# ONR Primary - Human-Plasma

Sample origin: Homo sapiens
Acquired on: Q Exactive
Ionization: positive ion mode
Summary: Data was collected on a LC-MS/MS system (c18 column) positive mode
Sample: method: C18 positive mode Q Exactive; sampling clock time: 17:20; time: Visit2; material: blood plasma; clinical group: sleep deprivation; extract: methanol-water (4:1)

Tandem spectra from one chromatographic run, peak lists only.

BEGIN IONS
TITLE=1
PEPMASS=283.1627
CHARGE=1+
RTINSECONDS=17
74.0966 2
140.0681 53
166.0838 100
167.0874 3
283.1624 10
END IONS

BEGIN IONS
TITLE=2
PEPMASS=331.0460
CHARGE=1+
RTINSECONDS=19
56.9653 46
72.9599 7
80.9480 8
125.1074 12
142.0175 10
144.0332 7
164.0230 12
172.0281 7
197.0596 7
199.0754 22
200.0233 7
201.0547 8
217.0861 12
225.0547 68
231.0657 8
243.0653 73
261.0760 15
269.0444 39
287.0548 100
288.0578 8
305.0653 33
331.0493 70
END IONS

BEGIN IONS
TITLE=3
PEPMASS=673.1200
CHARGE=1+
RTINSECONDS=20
175.0450 4
199.9907 7
203.0763 4
204.0241 10
221.0870 4
247.0665 4
279.0564 4
315.0797 73
316.0836 4
337.0620 100
338.0659 6
359.0415 2
381.0260 38
END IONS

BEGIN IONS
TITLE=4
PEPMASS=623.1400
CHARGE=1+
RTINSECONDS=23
56.9653 4
199.0753 6
217.0862 2
225.0547 16
243.0653 21
261.0758 5
269.0444 11
287.0548 43
305.0652 16
331.0448 100
332.0483 5
349.0559 5
END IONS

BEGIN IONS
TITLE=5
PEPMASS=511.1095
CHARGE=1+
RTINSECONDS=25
56.9652 4
197.1951 4
225.0555 20
225.9512 4
243.0646 18
269.0434 14
287.0547 49
305.0652 24
331.0448 100
349.0579 5
END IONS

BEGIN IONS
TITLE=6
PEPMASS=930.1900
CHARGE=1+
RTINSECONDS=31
57.0794 5
132.0655 29
160.0607 82
293.0975 100
END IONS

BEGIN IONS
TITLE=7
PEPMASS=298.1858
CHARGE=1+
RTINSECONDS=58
54.9431 2
61.0112 12
74.9221 3
88.9369 2
91.1287 2
97.0288 3
100.0349 2
136.0619 100
145.0318 5
216.1642 3
245.0392 3
267.1846 3
END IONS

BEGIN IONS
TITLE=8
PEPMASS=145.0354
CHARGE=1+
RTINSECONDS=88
84.9599 25
97.0078 13
102.9704 5
118.0651 16
122.0193 100
END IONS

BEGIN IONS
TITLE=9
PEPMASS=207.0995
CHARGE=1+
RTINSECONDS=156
84.9598 100
102.9703 22
120.9806 5
125.9863 10
143.9967 36
149.0595 3
207.0990 53
END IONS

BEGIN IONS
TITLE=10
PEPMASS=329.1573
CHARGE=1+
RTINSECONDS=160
52.0356 2
58.8069 2
59.7501 2
63.6955 3
67.4165 3
71.7356 3
130.4740 3
135.7819 4
329.1564 100
END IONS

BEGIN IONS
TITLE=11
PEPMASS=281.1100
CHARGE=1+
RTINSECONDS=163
60.0813 91
101.1009 3
180.0211 95
204.0206 3
222.0320 100
END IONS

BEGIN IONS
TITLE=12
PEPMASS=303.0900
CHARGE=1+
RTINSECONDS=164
112.0994 7
216.0190 95
225.7436 5
226.0843 5
228.0871 5
243.1121 8
244.0138 100
303.0863 67
END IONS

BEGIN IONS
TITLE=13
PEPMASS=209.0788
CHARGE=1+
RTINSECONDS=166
57.9180 5
84.9598 100
102.9704 12
125.9866 5
143.9969 26
149.0598 28
179.1640 5
181.1309 5
209.0791 11
END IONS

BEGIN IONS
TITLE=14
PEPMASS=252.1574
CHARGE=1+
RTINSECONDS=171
160.0574 7
165.1706 6
194.1152 13
234.1478 14
252.1570 100
END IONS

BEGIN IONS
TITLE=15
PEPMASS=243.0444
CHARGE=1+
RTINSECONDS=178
56.9652 5
72.0566 2
91.9096 3
179.0017 13
197.0120 100
215.0230 45
END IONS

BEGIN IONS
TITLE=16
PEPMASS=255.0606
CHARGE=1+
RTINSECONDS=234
62.8900 5
84.9599 10
91.9129 11
119.8702 7
145.1012 13
147.1167 15
159.1163 14
173.1332 9
175.1707 7
176.9379 9
199.1486 7
232.9285 16
243.9626 7
250.9382 17
255.0604 100
END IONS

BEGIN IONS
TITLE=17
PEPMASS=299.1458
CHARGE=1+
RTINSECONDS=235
53.0308 11
85.0285 100
93.0709 13
125.1694 12
225.1018 14
241.1437 18
271.1450 18
272.0190 14
END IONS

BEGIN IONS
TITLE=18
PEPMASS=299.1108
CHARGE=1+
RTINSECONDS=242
80.9480 10
91.9137 11
112.0998 12
163.8673 9
206.1737 12
211.1230 17
239.1190 14
271.1444 100
284.1153 16
END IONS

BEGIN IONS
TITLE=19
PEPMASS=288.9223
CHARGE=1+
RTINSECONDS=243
81.9023 6
90.9768 100
118.9222 7
137.1519 7
160.0221 28
213.0470 10
220.9350 8
242.9062 12
END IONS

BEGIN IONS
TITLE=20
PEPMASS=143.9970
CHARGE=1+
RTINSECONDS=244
56.9652 2
60.9580 6
79.0181 16
84.9598 100
88.0232 7
97.0076 19
102.9702 23
120.0236 34
120.9807 10
121.9665 7
122.0193 83
134.0124 2
END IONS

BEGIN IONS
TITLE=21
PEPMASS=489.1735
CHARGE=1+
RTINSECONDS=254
56.9257 3
56.9655 3
72.9596 3
90.1277 3
112.0754 4
154.9312 3
172.9431 32
190.9544 25
213.9685 5
229.0848 7
253.8817 5
296.9214 4
327.1635 9
345.1717 13
363.1854 6
407.1221 16
425.1301 42
443.1411 100
444.1490 5
END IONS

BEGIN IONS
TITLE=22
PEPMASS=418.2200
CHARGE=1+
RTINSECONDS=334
119.0856 100
120.0889 66
121.0922 19
140.0376 4
END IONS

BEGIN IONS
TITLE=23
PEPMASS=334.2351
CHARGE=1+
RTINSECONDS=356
63.6001 3
70.3988 3
80.1312 3
88.8575 4
115.1867 4
245.1785 4
334.2358 100
END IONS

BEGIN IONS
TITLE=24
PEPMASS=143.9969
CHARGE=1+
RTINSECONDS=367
56.9653 13
60.9581 12
61.9282 3
62.9295 13
70.0128 6
79.0181 100
84.9598 83
88.0232 74
97.0077 4
97.0280 3
102.9702 13
103.9557 6
120.0236 17
120.9649 12
120.9809 6
121.9661 94
122.0192 56
END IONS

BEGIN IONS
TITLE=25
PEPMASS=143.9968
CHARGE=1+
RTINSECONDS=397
56.9653 4
60.9581 3
62.9295 21
70.0126 3
79.0180 63
84.9598 30
88.0233 44
97.0286 3
102.9702 5
103.9555 10
120.0239 3
120.9650 9
120.9808 3
121.9662 100
122.0191 16
END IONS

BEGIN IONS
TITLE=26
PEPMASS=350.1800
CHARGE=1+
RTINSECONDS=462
67.0545 3
70.9582 2
72.9376 3
81.0701 2
90.9478 3
95.0854 3
107.0858 2
165.0368 2
257.0827 3
305.1202 11
307.1352 51
307.1706 2
308.1361 5
309.1507 91
310.1532 8
325.1469 10
327.1620 100
328.1649 10
350.1789 3
END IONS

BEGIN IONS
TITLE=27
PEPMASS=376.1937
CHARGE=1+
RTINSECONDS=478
67.0544 3
90.9475 2
151.9769 2
233.8129 2
251.0722 2
331.1351 5
333.1512 18
335.1664 100
336.1704 9
353.1768 9
END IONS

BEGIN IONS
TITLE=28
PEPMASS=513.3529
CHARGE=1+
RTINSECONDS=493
91.9111 3
371.2173 4
405.8324 3
495.3473 4
513.3535 100
END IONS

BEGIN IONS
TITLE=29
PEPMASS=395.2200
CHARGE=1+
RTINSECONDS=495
116.9718 48
116.9845 34
131.0001 24
145.0159 24
157.0162 15
158.9949 27
170.9951 25
173.0112 54
174.9902 75
177.0058 47
181.0520 22
187.0261 22
189.0058 76
191.0209 22
195.0682 19
199.0270 16
203.0213 27
313.1675 34
330.1801 25
331.1783 100
349.1889 67
367.2001 19
END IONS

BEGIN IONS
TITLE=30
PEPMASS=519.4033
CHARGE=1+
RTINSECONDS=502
50.9685 4
57.0704 7
67.0547 8
69.0701 10
74.9131 5
75.0318 6
81.0701 10
83.0855 11
87.0441 7
97.1013 6
191.0016 8
297.8649 7
501.3949 9
519.4011 100
END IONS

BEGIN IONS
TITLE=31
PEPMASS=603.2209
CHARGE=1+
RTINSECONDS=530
134.1375 2
226.2532 2
253.0989 3
291.1097 100
291.1402 5
292.1130 4
300.1425 4
309.1187 25
317.0886 15
526.6821 3
559.2275 4
END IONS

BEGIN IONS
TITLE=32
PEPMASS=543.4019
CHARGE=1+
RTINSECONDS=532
69.0345 5
89.9742 6
91.9118 6
168.8150 6
245.1508 9
285.9351 6
319.2226 23
321.2393 39
455.8349 6
532.4510 7
543.4012 100
END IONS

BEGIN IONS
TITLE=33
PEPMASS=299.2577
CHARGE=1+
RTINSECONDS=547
51.9683 19
136.1192 27
225.1015 25
239.1174 28
271.1452 100
END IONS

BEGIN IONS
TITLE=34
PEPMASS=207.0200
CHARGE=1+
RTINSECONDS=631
115.9641 100
116.9720 6
133.9746 34
156.9907 6
165.9909 7
184.0013 11
END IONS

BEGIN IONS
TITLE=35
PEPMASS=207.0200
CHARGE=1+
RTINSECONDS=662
115.9641 100
116.9724 7
133.9746 34
156.9907 5
165.9911 8
184.0015 10
END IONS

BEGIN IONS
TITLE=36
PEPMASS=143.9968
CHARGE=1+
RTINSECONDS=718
56.9653 12
60.9581 5
61.9281 5
62.9295 17
70.0128 8
79.0180 81
84.9598 75
88.0232 57
97.0078 4
97.0285 4
102.9702 19
103.9556 9
116.9719 6
118.9673 4
119.9680 4
120.0235 6
120.9649 29
120.9803 8
121.9661 100
122.0192 28
END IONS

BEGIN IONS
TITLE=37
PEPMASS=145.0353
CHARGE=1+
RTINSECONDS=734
62.9295 11
84.9598 19
97.0077 10
102.9702 5
103.9555 5
104.0087 3
121.9662 52
122.0192 100
END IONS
